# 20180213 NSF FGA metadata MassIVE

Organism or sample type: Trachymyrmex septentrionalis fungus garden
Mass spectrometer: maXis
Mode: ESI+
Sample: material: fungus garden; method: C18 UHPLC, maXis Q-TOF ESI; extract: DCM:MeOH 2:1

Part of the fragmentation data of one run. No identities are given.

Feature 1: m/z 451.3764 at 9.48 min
451.371 100; 191.176 17; 187.148 16; 177.071 14; 215.821 13;
282.279 13; 221.117 13; 448.292 10; 274.805 9; 287.193 9;
348.154 8; 233.075 7; 449.178 7; 276.182 6

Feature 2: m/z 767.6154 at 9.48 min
308.150 100; 309.154 49; 195.001 44; 184.072 38; 290.132 32;
767.606 30; 340.211 23; 262.139 22; 218.150 22; 229.069 21;
157.129 18; 765.572 17; 324.146 17; 241.176 17

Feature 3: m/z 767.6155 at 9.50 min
308.148 100; 184.073 36; 194.999 31; 290.135 16; 262.141 15;
216.135 14; 327.235 12; 266.140 12; 244.121 10; 161.051 10;
120.974 10; 373.232 9; 597.492 9; 309.243 8

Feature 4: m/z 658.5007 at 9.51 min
658.505 100; 656.490 62; 546.378 26; 544.366 15; 434.251 8;
432.240 7; 545.367 5; 547.366 5; 477.314 5; 655.506 5;
547.399 4; 435.249 4; 95.088 4; 225.075 3

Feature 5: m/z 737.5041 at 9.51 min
575.432 100; 535.404 39; 576.428 37; 481.286 35; 308.152 35;
262.141 28; 575.495 28; 438.284 25; 225.110 23; 735.485 21;
289.191 19; 519.365 18; 734.441 18; 289.229 18

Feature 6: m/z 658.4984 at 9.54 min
658.505 100; 546.393 25; 656.486 23; 434.249 12; 547.378 11;
656.440 7; 544.362 6; 656.548 4; 432.238 4; 433.233 4;
264.117 3; 285.007 2; 229.106 2; 265.116 2

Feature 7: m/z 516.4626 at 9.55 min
484.386 100; 483.375 91; 176.016 49; 151.072 42; 348.253 41;
133.065 33; 485.396 31; 251.052 31; 266.185 30; 223.132 29;
350.237 28; 463.347 28; 343.098 22; 189.125 22

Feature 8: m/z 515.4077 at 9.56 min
515.406 100; 483.379 88; 484.384 22; 485.382 6; 189.051 2;
484.324 2

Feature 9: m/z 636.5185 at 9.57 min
264.117 100; 192.137 27; 190.122 20; 633.501 14; 634.511 10;
150.093 9; 218.109 9; 265.119 7; 579.348 7; 254.128 7;
237.142 7; 327.091 7; 191.121 7; 209.119 7

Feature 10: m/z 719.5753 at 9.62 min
719.574 100; 717.419 5; 717.562 5; 576.511 4; 717.480 4;
575.474 3; 291.165 3; 601.517 3; 339.245 3; 271.190 3;
135.083 3; 262.264 3; 237.107 3; 314.280 3

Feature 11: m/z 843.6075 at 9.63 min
843.611 100; 783.577 23; 841.608 13; 217.102 9; 340.235 8;
840.625 7; 841.451 7; 731.471 6; 761.575 6; 112.070 6;
346.163 6; 784.594 6; 335.219 6; 761.608 6

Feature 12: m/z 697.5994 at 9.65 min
163.151 100; 181.159 88; 191.181 87; 109.100 84; 575.512 79;
209.192 71; 121.102 70; 389.338 69; 417.386 69; 435.387 66;
463.431 55; 199.170 52; 598.482 45; 120.963 43

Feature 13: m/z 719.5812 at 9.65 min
719.583 100; 133.100 8; 717.455 7; 109.092 6; 717.519 6;
576.517 6; 603.525 5; 365.326 5; 159.123 5; 241.135 4;
368.237 4; 265.141 4; 407.120 4; 579.545 4

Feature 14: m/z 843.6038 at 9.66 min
843.594 100; 783.605 28; 783.553 19; 841.641 16; 814.620 15;
649.500 15; 267.043 12; 408.298 11; 292.083 11; 252.099 11;
281.214 11; 521.286 10; 384.665 10; 540.271 10

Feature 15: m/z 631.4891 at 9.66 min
631.482 100; 629.389 28; 629.076 11; 375.252 11; 522.242 11;
628.769 10; 319.244 10; 183.127 10; 321.243 10; 319.221 10;
341.311 10; 358.146 10; 628.438 9; 166.104 9

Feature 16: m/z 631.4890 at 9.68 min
631.487 100; 319.223 27; 629.417 25; 629.083 25; 320.231 24;
419.227 22; 629.461 19; 628.747 18; 234.118 18; 149.127 18;
157.091 18; 409.223 15; 305.191 15; 153.125 14

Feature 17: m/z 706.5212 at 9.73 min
706.524 100; 594.408 24; 482.273 15; 492.320 11; 433.315 11;
704.589 11; 550.413 11; 605.531 11; 184.078 10; 320.283 10;
483.287 10; 336.217 9; 589.435 9; 563.501 9

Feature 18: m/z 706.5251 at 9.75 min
706.531 100; 594.398 40; 595.413 29; 418.255 21; 146.065 12;
306.130 12; 436.266 12; 169.161 11; 551.423 11; 475.318 11;
438.296 10; 436.379 10; 548.387 10; 400.239 9

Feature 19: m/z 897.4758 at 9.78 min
563.224 100; 619.303 88; 675.356 65; 564.239 50; 675.316 47;
676.361 30; 620.272 30; 107.049 25; 415.182 24; 415.134 17;
565.243 15; 108.048 15; 565.202 14; 711.270 13

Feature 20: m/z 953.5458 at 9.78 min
563.228 100; 564.240 38; 619.302 34; 676.365 33; 675.365 32;
415.174 28; 619.273 24; 731.441 19; 732.413 19; 731.400 13;
677.376 12; 163.104 12; 729.299 10; 172.083 10

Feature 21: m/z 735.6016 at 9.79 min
391.263 100; 521.398 44; 409.274 34; 735.601 30; 651.548 24;
392.261 23; 279.138 21; 623.471 18; 280.143 12; 539.402 10;
205.128 9; 410.286 9; 522.405 9; 733.381 8

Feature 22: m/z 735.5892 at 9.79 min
391.258 100; 521.397 25; 409.271 23; 279.136 20; 651.532 14;
522.408 12; 363.269 10; 392.264 9; 733.391 9; 279.177 8;
735.584 8; 392.242 8; 297.148 8; 493.417 8

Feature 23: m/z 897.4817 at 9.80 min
563.229 100; 619.284 65; 564.238 56; 675.351 48; 163.109 30;
513.262 20; 676.342 18; 219.168 17; 565.248 16; 620.327 16;
164.111 15; 219.097 13; 471.239 12; 620.294 12

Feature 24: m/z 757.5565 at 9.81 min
184.074 100; 615.547 31; 616.526 22; 267.080 18; 163.153 17;
615.623 17; 536.432 17; 754.555 17; 755.564 17; 432.229 16;
299.052 16; 645.474 15; 297.094 14; 341.167 14

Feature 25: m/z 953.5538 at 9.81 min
563.220 100; 564.237 54; 731.419 49; 619.286 39; 415.188 30;
620.302 30; 676.358 29; 675.335 29; 675.369 24; 729.289 18;
730.292 18; 732.415 16; 732.448 16; 400.309 14

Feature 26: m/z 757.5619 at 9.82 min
184.073 100; 757.564 85; 615.546 32; 96.076 14; 615.505 13;
645.450 13; 753.545 13; 322.308 13; 306.293 12; 724.387 12;
195.010 11; 616.553 11; 257.113 11; 95.098 10

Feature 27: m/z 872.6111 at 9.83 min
870.620 100; 593.279 92; 344.147 60; 760.498 52; 420.203 49;
759.489 47; 512.079 42; 290.204 41; 814.633 41; 564.448 40;
298.137 40; 421.144 40; 243.005 39; 337.153 38

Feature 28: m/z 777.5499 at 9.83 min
777.545 100; 775.530 57; 184.071 26; 164.010 20; 239.079 18;
267.091 17; 161.059 17; 335.217 16; 341.152 16; 717.508 15;
341.293 14; 371.183 14; 718.533 14; 665.445 13

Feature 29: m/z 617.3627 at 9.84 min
219.177 100; 351.116 58; 615.347 34; 291.110 33; 477.955 29;
259.166 26; 476.166 26; 297.172 26; 333.124 26; 199.119 24;
131.093 24; 151.977 23; 95.084 23; 477.997 23

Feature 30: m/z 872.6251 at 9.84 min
872.620 100; 592.274 13; 593.267 11; 133.102 11; 812.591 10;
595.256 8; 869.612 8; 810.584 8; 461.227 8; 395.235 8;
870.614 7; 870.551 7; 701.513 7; 231.036 6
